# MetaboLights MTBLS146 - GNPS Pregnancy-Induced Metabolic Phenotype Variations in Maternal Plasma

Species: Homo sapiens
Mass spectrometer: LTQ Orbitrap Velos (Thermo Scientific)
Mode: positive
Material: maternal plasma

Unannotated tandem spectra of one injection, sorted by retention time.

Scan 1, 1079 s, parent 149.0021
120.9921 ... 100, 117.0520 ... 26, 107.0492 ... 10, 131.0420 ... 4, 135.0589 ... 3

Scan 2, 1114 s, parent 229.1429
211.1368 ... 100, 147.0972 ... 42, 129.1033 ... 37, 193.1324 ... 11, 197.0746 ... 6, 141.0809 ... 4, 101.1239 ... 3, 201.1476 ... 2, 183.1095 ... 2

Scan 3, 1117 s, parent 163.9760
131.9815 ... 100, 133.9973 ... 49, 118.0190 ... 20, 135.0135 ... 5, 136.1473 ... 4, 133.0600 ... 3, 119.0380 ... 2, 150.0774 ... 2

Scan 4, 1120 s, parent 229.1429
211.1483 ... 100, 147.1028 ... 46, 129.1013 ... 39, 193.1398 ... 12, 197.0729 ... 7, 111.1385 ... 7, 183.0346 ... 3

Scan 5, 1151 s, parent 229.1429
211.1401 ... 100, 147.0983 ... 44, 129.1017 ... 38, 193.1537 ... 12, 111.1273 ... 8, 197.0140 ... 5, 183.0532 ... 3
